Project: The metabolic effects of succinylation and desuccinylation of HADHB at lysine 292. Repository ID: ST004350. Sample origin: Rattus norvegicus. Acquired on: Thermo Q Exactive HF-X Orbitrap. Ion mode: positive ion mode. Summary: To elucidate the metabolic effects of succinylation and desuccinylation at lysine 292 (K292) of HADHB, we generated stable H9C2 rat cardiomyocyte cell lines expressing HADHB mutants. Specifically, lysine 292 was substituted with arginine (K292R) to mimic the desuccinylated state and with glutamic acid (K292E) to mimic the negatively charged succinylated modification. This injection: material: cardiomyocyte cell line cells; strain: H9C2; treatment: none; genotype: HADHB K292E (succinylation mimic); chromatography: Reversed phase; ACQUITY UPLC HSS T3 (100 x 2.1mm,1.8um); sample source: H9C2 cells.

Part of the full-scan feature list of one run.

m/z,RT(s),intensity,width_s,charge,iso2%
327.201,170,5.1e6,5,1,-
827.753,170,3.5e6,9,-,-
290.486,170,2.1e6,5,-,-
275.142,170,1.9e6,5,-,-
78.912,170,9.2e5,9,-,-
254.115,170,9.0e5,3,-,-
120.966,170,8.2e5,32,-,-
155.388,170,6.4e5,7,-,-
147.031,170,6.3e5,20,-,-
155.364,170,6.3e5,5,-,-
155.333,170,6.3e5,6,-,-
828.085,170,8.9e6,11,3,-
552.620,170,8.2e6,12,-,-
320.723,170,7.4e6,5,2,-
694.927,170,2.2e6,6,-,-
365.157,170,1.3e6,4,-,-
369.189,170,1.3e6,4,3,-
78.880,170,1.2e6,13,-,-
337.437,170,1.0e6,6,-,-
75.058,170,8.2e5,50,-,-
201.123,170,7.9e5,3,-,-
302.473,171,4.9e6,6,3,-
552.175,171,4.3e6,8,-,-
349.183,171,2.7e6,6,-,-
619.440,171,2.7e6,8,-,-
615.691,171,2.2e6,8,-,-
552.955,171,2.0e6,8,-,-
615.815,171,1.8e6,8,-,-
695.360,171,1.6e6,5,-,-
519.139,171,1.5e6,85,-,-
336.859,171,1.4e6,6,-,-
617.442,171,1.4e6,8,-,-
297.661,171,1.2e6,7,-,-
248.181,171,1.2e6,3,-,-
160.133,171,1.2e6,9,-,-
453.205,171,1.1e6,4,-,-
993.315,171,1.0e6,9,-,-
78.864,171,9.7e5,12,-,-
136.940,171,9.0e5,38,-,-
153.041,171,8.7e5,103,-,-
155.326,171,8.2e5,8,-,-
251.047,171,8.1e5,73,-,-
155.357,171,7.6e5,9,-,-
141.984,171,6.8e5,8,-,-
78.867,171,6.4e5,5,-,-
155.295,171,6.2e5,6,-,-
406.164,172,7.1e6,14,1,-
552.731,172,5.7e6,8,-,-
417.491,172,3.9e6,4,1,-
619.322,172,3.2e6,7,-,-
567.312,172,2.8e6,5,-,-
387.479,172,2.5e6,7,-,-
614.317,172,1.2e6,5,-,-
389.240,172,9.1e5,5,-,-
78.883,172,9.1e5,6,-,-
197.079,172,8.9e5,4,-,-
78.899,172,8.5e5,6,-,-
612.564,172,8.3e5,6,-,-
128.107,172,7.7e5,25,-,-
78.928,172,7.3e5,5,-,-
89.507,173,7.9e6,172,-,-
425.735,173,5.8e6,5,2,-
425.482,173,5.8e6,7,2,-
245.186,173,5.4e6,5,1,-
312.164,173,5.2e6,6,2,-
383.889,173,4.1e6,7,3,-
619.194,173,3.9e6,9,-,-
140.074,173,3.0e6,6,-,-
138.066,173,2.2e6,5,-,-
387.730,173,2.1e6,10,-,-
417.740,173,1.9e6,5,-,-
618.945,173,1.8e6,10,-,-
617.690,173,1.7e6,5,-,-
556.321,173,1.6e6,4,-,-
393.725,173,1.5e6,5,-,-
612.312,173,1.2e6,8,-,-
144.024,173,1.0e6,17,-,-
442.077,173,9.8e5,5,-,-
76.065,173,7.3e5,10,-,-
201.111,173,6.7e5,8,-,-
431.828,173,6.4e6,5,-,-
717.705,173,3.9e6,4,3,-
552.841,173,3.3e6,4,-,-
297.159,173,2.6e6,7,-,-
506.520,173,2.0e6,5,-,-
506.269,173,1.9e6,5,2,-
777.741,173,1.8e6,5,3,-
393.475,173,1.8e6,6,-,-
993.903,173,1.5e6,10,-,-
313.163,173,1.4e6,8,-,-
828.928,173,1.2e6,12,-,-
112.051,173,8.0e5,96,-,-
566.972,174,2.8e6,5,-,-
550.951,174,1.7e6,6,-,-
190.090,174,1.5e6,7,-,-
703.793,174,1.4e6,6,-,-
245.137,174,1.4e6,7,-,-
106.050,174,9.1e5,66,-,-
98.981,174,7.8e5,6,-,-
163.125,174,7.4e5,8,-,-
